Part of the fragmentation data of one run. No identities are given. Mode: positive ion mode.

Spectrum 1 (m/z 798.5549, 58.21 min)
755.6275:100 739.6165:11 675.6883:11 657.6818:21 656.7827:5 505.3712:4 414.3331:6 184.0318:16

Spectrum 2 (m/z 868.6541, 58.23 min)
851.8262:4 850.7975:5 810.6625:80 809.6455:29 808.8115:11 783.7402:32 770.8010:3 727.7894:3 686.4542:4 685.5344:30 683.7209:100 612.4312:3 586.4659:9 504.5146:8

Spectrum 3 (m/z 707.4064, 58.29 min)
690.3134:58 688.9133:5 351.3523:100 333.3625:28 322.0343:33 185.0775:5 184.0124:76

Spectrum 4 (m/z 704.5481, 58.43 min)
341.2959:11 340.2928:16 339.2893:10 185.0774:4 184.0735:100 124.9997:4

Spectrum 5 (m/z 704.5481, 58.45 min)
686.6722:34 685.7393:4 563.6225:12 392.3413:10 391.3204:12 390.3332:8 366.3036:57 365.3180:100 364.3273:73 341.3416:18 340.3363:26 339.3263:14 184.0410:14

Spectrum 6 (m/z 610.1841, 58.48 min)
418.9955:6 415.0371:10 400.9849:14 355.0703:100 344.9768:4 299.0620:15 285.0098:24 281.0513:17 266.9992:8 239.0952:12 221.0845:28 149.0450:16

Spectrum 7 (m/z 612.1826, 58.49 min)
417.0346:12 402.9830:18 357.0677:100 356.0706:45 355.0702:68 299.0617:14 287.0067:15 286.0101:11 285.0096:26 281.0512:16 239.0950:14 223.0810:13 221.0845:34 149.0449:23

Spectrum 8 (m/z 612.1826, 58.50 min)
595.2286:5 579.2208:7 373.1932:5 371.1737:3 357.1416:100 356.1623:43 355.1621:61 283.0862:4 281.0745:5 221.0926:4

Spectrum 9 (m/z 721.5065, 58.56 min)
705.0591:23 703.8894:35 703.0710:32 673.8364:27 663.7131:32 606.8590:7 597.7971:34 580.6677:67 579.8621:10 530.4659:9 451.7845:8 366.4183:13 186.1536:11 184.0903:100

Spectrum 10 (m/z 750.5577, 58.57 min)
707.4983:24 626.5227:6 609.5232:11 604.5433:5 587.5400:7 387.2914:10 383.1181:6 327.0499:5 186.0775:11 185.0768:25 184.0734:100 164.0085:21 146.9818:6 120.9662:15

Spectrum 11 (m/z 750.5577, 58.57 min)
732.6512:19 707.6007:100 663.6479:31 626.6525:60 625.6425:57 609.6025:10 412.4246:10 392.3405:25 390.3015:36 387.2849:17 364.2997:43 361.2811:11 185.0535:12 183.9973:61

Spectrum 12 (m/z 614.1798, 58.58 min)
404.9807:34 359.0657:59 358.0681:43 357.0682:100 301.0589:37 288.0072:29 287.0067:86 286.0101:36 285.0097:45 283.0482:43 223.0807:52 222.0847:29 221.0845:48 149.0450:58

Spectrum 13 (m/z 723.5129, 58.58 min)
599.5024:35 577.5214:38 534.8718:5 482.7712:4 440.1900:4 398.9946:4 322.2392:4 282.7545:4 194.8692:5 146.9817:100 145.8828:4 121.1006:4 101.9769:4 95.0853:5

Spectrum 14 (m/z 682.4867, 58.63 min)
674.1014:7 665.6352:100 664.6432:44 584.6747:25 578.6365:5 562.7419:16 535.5508:5 442.3799:5 441.3770:6 430.8106:8 410.4208:6 383.4635:6 311.3774:8 297.8341:8

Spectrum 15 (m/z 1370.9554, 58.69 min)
1353.3281:4 1352.4777:5 1306.0625:7 873.7957:5 787.6815:35 786.7988:100 785.6465:4 782.6876:5 758.9438:7 566.7079:4

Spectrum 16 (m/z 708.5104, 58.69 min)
608.3978:10 552.3328:42 551.3282:12 496.2694:100 495.2659:47 440.2067:21 439.2029:15 383.1349:3

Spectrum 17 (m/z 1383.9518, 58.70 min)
1366.3737:17 1184.0654:11 1182.8164:62 1020.9004:100 818.5258:7 816.7400:14 808.7997:8 806.7188:10 775.5870:13 764.2256:7 760.7390:10 730.4752:9 702.7262:13 480.6763:12

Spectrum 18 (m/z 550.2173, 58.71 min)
369.1220:29 355.0703:10 299.0620:18 295.1033:38 283.2827:6 282.2794:6 281.0512:21 265.2721:33 264.2687:32 239.0952:39 225.0432:35 221.0845:100 207.0326:8 149.0450:29

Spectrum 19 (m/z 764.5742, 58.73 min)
746.7513:12 665.5711:27 664.5218:15 663.5051:17 584.7215:28 579.6465:12 387.3214:27 378.3300:86 264.2665:7 236.2625:9 187.0457:7 186.0023:41 185.0170:54 183.9908:100

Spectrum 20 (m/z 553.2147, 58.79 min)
497.2722:100 496.2692:39 495.2479:5 441.2101:42 440.2063:27 439.2026:4 385.1466:5 384.1418:6 223.0818:3 221.0844:5

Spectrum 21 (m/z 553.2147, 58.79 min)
536.1791:60 497.4155:85 496.4161:100 495.4049:13 446.2323:8 445.3028:5 372.2095:11 371.2053:7 370.1936:5 296.1206:4 224.0966:4 223.1087:6 222.1214:7 221.1114:6

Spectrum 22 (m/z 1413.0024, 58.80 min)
1412.9934:100 1249.1306:8 1040.3568:6 844.8529:8 786.8430:55 654.7320:8 599.5724:17

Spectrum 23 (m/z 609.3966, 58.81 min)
553.3352:19 552.3303:3 497.2719:100 496.2695:47 495.2648:5 441.2101:25 440.2058:21 439.2036:3 384.1429:4

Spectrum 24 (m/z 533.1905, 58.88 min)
516.5129:23 515.6743:100 514.6511:33 497.6971:16 491.8672:14 477.5471:19 473.5509:12 467.6808:12 445.4648:14 369.1896:22 295.1795:14 266.2843:15 265.3228:16 221.1236:30

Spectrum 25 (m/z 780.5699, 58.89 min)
762.6611:30 721.5529:20 639.6741:100 638.6945:13 419.3420:8 394.3439:41 393.3362:86 392.3307:62 391.3331:12 390.3280:10 389.3022:24 388.3410:30 387.3063:21 184.0538:9

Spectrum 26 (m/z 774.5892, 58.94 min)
731.6411:100 651.7017:8 633.6807:17 481.3455:4 414.3936:6 184.0451:39

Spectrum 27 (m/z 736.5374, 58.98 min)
295.3188:11 294.3153:10 186.0778:10 185.0769:24 184.0734:100 124.9997:6

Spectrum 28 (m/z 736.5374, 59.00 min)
719.7144:4 718.8969:3 663.5867:27 186.0096:9 185.0208:29 184.0221:100

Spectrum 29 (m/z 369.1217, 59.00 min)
369.1258:3 299.0618:44 281.0511:48 225.0424:4 167.0555:19 149.0448:100 147.0654:17

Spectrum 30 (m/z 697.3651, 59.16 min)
680.2736:70 679.1248:5 340.0494:27 323.3317:100 305.2954:20

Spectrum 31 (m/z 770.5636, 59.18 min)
629.5503:28 341.3052:17 184.0735:100 124.9998:3

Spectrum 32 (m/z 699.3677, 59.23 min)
682.3300:100 681.2515:27 679.9224:4 601.5831:5 342.0894:19 340.9902:9 340.0875:12 325.3181:43 324.3352:40 323.3004:86 306.3557:8 305.3251:14

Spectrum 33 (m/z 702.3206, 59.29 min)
684.6941:17 392.3300:17 390.2991:12 364.2762:100 339.3249:24

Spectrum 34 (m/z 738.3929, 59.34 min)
721.6743:8 720.7865:28 719.9594:9 703.3145:8 695.6757:90 679.5802:28 663.7095:9 614.6962:50 597.5925:15 400.3325:7 378.2799:100 361.2913:28 185.0734:10 183.9966:18

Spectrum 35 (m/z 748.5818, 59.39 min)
607.6935:100 606.7454:17 605.7006:8 184.0389:43

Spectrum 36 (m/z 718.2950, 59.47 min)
700.7416:4 699.7623:4 577.6016:47 478.4883:5 379.2916:12 378.3715:11 340.4149:4 183.9913:100

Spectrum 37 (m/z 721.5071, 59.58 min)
580.5386:36 579.5317:3 371.0469:100 186.0782:7 185.0768:19 184.0735:85 109.1010:4 95.0853:4

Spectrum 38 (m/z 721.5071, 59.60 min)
703.5540:6 597.6185:5 580.6404:100 579.6820:6 371.0891:92 184.0065:17

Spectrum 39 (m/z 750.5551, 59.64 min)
732.5124:10 707.6649:20 626.6685:39 609.6498:100 608.6656:22 607.6497:36 606.7148:6 392.4238:8 390.3495:17 387.3934:7 364.3062:23 361.3834:5 184.9606:10 184.0045:47

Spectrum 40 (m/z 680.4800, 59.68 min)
663.5913:39 662.7687:100 661.9849:9 645.7539:11 627.3829:8 624.2040:18 622.7025:8 617.7487:10 557.7045:8 556.7640:11 537.4636:12 311.3568:22 309.3702:14 283.2349:12

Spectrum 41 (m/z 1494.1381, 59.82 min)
788.7703:5 774.8122:12 761.8425:13 760.7185:62 748.7449:55 747.6635:79 746.6635:35 734.7059:49 733.9534:7 732.8871:9 607.7710:51 606.6689:100 605.7153:91 478.3710:6

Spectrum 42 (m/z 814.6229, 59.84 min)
755.7109:5 629.6764:18 186.0149:6 184.9957:26 184.0096:100

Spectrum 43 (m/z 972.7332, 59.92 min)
954.9395:100 954.3181:9 810.7599:3 790.6577:5 648.7904:7 630.7236:71 612.6350:3

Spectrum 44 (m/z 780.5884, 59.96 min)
762.7058:7 721.6146:6 639.6830:100 599.7187:5 394.3737:11 393.3736:23 392.3684:16 390.3511:6 389.3683:7 388.3542:7 387.3378:4

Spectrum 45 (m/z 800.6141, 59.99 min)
757.5967:100 740.6673:5 677.6235:8 676.6290:4 659.6653:14 507.3159:4 414.3685:6 184.0082:90

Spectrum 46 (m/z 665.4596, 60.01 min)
609.3973:100 608.3944:29 553.3348:60 552.3320:30 551.3317:3 497.2719:4

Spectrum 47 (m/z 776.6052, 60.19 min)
733.5135:23 635.5378:7 613.5560:3 186.0778:7 185.0771:22 184.0735:100 164.0085:10 120.9661:4

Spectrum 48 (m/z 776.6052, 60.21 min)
758.6854:8 733.5985:38 732.8395:4 652.5861:9 635.7074:5 591.6514:5 392.3018:37 385.2698:11 185.9732:8 184.9858:22 183.9820:100

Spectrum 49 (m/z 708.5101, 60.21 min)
607.3905:10 551.3290:47 495.2659:100 439.2033:21 185.0770:5 184.0735:20

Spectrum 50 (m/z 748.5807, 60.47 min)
624.7082:5 607.6442:100 606.6995:13 605.6770:9 184.0193:61

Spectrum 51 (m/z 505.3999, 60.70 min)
496.9906:9 488.4526:6 487.4692:100 473.4607:4 463.7144:5 447.3515:7 446.3007:4 445.3138:5 299.2912:5 281.3419:4 193.1875:5 151.1075:6 137.0561:4 123.0534:6

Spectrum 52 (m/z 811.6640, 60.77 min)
793.7866:15 752.7310:4 751.6895:10 670.6887:4 184.9605:4 184.0134:100

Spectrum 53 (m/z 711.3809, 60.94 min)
694.2559:100 692.9557:20 666.7046:19 665.5798:12 655.7023:6 653.6929:6 652.5879:8 613.6864:7 587.6443:20 586.6843:32 565.7705:7 564.6927:36 340.0166:46 336.8336:8

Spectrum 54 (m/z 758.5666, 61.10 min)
740.7574:6 699.5777:10 661.7128:4 635.6935:8 634.7363:3 617.6512:11 184.0038:100

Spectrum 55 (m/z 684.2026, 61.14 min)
475.0041:9 429.0890:44 400.9854:19 359.0289:100 355.0706:78 341.0181:100 299.0621:17 285.0100:23 281.0515:19 239.0953:19 225.0433:34 223.0640:8 221.0847:48 149.0451:34

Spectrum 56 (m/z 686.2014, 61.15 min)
431.0872:59 361.0261:100 360.0289:54 359.0287:93 357.0677:77 356.0706:37 355.0702:69 343.0156:93 342.0181:49 341.0177:89 285.0097:32 225.0431:50 221.0844:67 149.0449:63

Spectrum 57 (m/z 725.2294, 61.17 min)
708.7051:7 707.7604:22 706.6599:16 682.6229:8 681.7007:18 669.6469:8 666.6796:100 627.6024:63 626.7141:9 601.6227:27 600.6122:81 365.3743:10 364.3891:40 361.3221:10

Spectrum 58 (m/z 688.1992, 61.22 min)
671.7516:10 433.1881:92 432.1929:56 431.1941:100 430.1974:26 429.1900:14 359.1319:11 358.1526:12 357.1378:25 356.1633:8 345.1751:6 344.1779:5 343.1135:14 342.2424:6

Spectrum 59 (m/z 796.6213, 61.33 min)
737.5959:23 736.5046:4 655.6393:12 613.6259:5 184.0104:100

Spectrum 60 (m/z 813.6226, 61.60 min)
794.8345:4 754.7436:6 753.6742:20 752.7384:4 629.7189:4 184.9843:10 184.0288:100

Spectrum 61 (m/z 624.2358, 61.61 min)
369.1222:13 355.0706:9 313.1141:5 299.0620:26 295.1033:40 281.0514:29 239.0952:39 225.0432:68 221.0846:100 209.0119:4 207.0327:14 167.0556:6 149.0450:42 147.0658:7

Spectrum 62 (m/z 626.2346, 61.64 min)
299.0620:20 297.1010:23 295.1034:28 283.0486:17 281.0514:22 241.0919:17 239.0952:38 227.0395:28 226.0434:20 225.0432:71 223.0812:39 222.0852:30 221.0847:100 149.0450:53

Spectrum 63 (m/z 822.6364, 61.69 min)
763.7115:31 681.7046:15 639.6777:7 184.0158:100

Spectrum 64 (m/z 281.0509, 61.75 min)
269.1319:6 267.1349:10 265.1230:11 264.2135:9 263.2595:100 253.1655:18 246.2989:5 245.2054:14 221.2200:19 207.1299:20 181.1950:14 179.1665:17 154.9707:21 151.0195:5

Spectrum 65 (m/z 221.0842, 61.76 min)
208.9046:12 207.0317:15 205.0905:8 204.2327:8 203.2025:54 179.0232:13 177.0319:9 175.1483:18 165.0551:18 151.1005:13 137.1588:11 133.1272:6 117.1018:9 73.1030:100

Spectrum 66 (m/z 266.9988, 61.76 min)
224.9789:100 223.9782:23

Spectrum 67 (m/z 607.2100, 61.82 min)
590.5450:5 589.6428:16 588.6910:26 551.3969:100 495.4430:9 265.2882:3

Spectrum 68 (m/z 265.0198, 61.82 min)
265.0200:100 224.9793:2 223.9782:18 222.9769:24

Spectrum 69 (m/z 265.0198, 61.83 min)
247.2711:100 246.2923:7 237.2318:17 223.1037:20 220.1278:7 209.0900:10 206.1398:13 189.0916:9 173.1854:5 167.1015:5 135.0903:10 133.1227:31 132.1062:36 109.0325:16

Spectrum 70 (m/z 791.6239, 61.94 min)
186.0776:22 185.0770:28 184.0734:100 124.9996:3

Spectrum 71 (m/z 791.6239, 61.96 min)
606.7532:4 186.0141:18 185.0137:32 184.0200:100

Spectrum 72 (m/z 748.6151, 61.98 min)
624.6527:7 607.6762:12 364.2883:3 185.9851:8 184.9947:21 184.0024:100

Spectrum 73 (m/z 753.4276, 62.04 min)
735.7396:9 734.6356:6 710.5984:62 709.6050:100 694.6353:9 629.6154:28 628.6473:45 612.6900:7 414.3310:15 393.3307:24 392.3283:31 364.3271:5 362.3635:7 361.3184:7

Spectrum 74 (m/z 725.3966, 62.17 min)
708.4289:39 707.7558:9 351.3366:100 339.9932:22 333.3728:25

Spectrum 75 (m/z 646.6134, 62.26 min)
630.7037:8 629.6799:100 611.7612:4 591.5569:5 573.6951:12 555.6495:10 391.4570:4 313.2973:7

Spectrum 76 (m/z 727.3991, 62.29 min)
710.4132:60 709.7258:35 708.7838:15 683.3269:8 668.6388:11 454.6658:4 353.4317:43 352.4081:51 351.3668:100 342.0688:32 341.0671:17 340.0368:15 334.3715:10 333.3842:31

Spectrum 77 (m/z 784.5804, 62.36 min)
725.6683:100 724.7798:10 643.7816:5 601.6467:15 579.6884:3 184.0400:8

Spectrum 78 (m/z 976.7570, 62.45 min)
960.0240:3 958.8666:100 917.9911:7 916.7638:4 813.9764:6 810.8594:5 793.8680:4 652.8334:7 652.0014:5 634.8486:34 633.7218:22 632.7371:11 616.9686:4

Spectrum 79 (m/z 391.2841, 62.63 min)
373.4250:4 279.1549:97 261.1491:14 167.0020:23 148.9666:100 113.0207:32 71.0561:13

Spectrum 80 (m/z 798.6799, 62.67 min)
780.8470:74 779.9949:5 755.7141:23 740.5802:6 739.6684:42 738.5155:10 657.7245:75 656.8724:6 636.8165:5 618.8343:14 615.6646:5 186.0505:6 184.9973:23 184.0242:100

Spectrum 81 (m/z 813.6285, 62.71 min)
795.9187:8 754.6477:30 753.6855:100 752.8323:21 672.7798:3 630.7983:4 629.6859:13 628.6691:8 185.0089:8 184.0095:87

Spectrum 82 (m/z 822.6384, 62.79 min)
779.6478:13 763.6592:61 762.7535:9 681.6743:12 639.7171:7 183.9963:100

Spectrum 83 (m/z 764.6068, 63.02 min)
746.8133:4 640.7670:5 639.6894:3 623.6846:4 579.5620:6 185.9492:12 184.9858:31 183.9906:100

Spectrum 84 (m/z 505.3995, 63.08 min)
497.1483:13 496.2563:6 488.5357:11 487.5003:100 473.5663:7 469.5487:9 447.4926:16 446.4454:8 445.2951:10 337.3547:6 235.2530:6 193.2358:8 151.1220:9 137.1071:8

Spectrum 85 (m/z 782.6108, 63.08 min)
723.4908:10 599.4999:31 577.5180:21 392.2923:17 391.3208:100 363.2900:6 294.3154:9 184.0735:72 146.9818:40 121.1011:3 109.1011:4 95.0853:6

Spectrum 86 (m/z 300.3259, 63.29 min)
283.2328:20 282.2488:100 264.1946:3 212.1842:3

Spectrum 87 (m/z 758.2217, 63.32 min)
429.0891:21 415.0373:65 359.0290:68 355.0706:52 344.9769:19 341.0182:69 299.0622:89 285.0099:16 281.0515:100 239.0954:19 225.0434:33 221.0847:52 184.0737:99 149.0451:69

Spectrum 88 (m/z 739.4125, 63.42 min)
722.5124:40 721.8726:29 721.0728:16 683.6829:13 681.7736:11 680.7802:10 679.9825:11 641.8217:10 615.7253:9 614.8023:9 365.3669:100 352.7301:8 347.3992:28 340.1364:29

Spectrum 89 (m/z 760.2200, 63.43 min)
417.0349:24 361.0268:19 359.0288:27 355.0705:17 343.0159:22 341.0178:25 301.0591:18 299.0621:40 283.0488:21 281.0514:44 225.0435:18 221.0845:27 184.0736:100 149.0450:48

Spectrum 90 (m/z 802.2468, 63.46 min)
784.8512:6 783.8044:15 759.7518:12 742.4830:6 677.8729:4 661.8740:23 660.7336:47 659.7629:7 186.1318:5 185.0034:18 184.0513:100

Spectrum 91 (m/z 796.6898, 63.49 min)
796.6986:4 633.6382:8 618.6469:4 617.6437:8 616.6338:5 615.6282:7 283.2830:8 282.2798:11 266.2752:9 265.2721:73 264.2691:100 253.2728:7 252.2694:11 184.0738:37

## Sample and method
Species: Homo sapiens
Mass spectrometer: LTQ Orbitrap Velos
Preparation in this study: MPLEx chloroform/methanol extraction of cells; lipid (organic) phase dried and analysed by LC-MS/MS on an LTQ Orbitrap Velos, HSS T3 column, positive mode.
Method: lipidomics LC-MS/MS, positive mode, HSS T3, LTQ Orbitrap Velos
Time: 0 h
Treatment: mock infection (no virus)
Material: primary lung fibroblasts
Project: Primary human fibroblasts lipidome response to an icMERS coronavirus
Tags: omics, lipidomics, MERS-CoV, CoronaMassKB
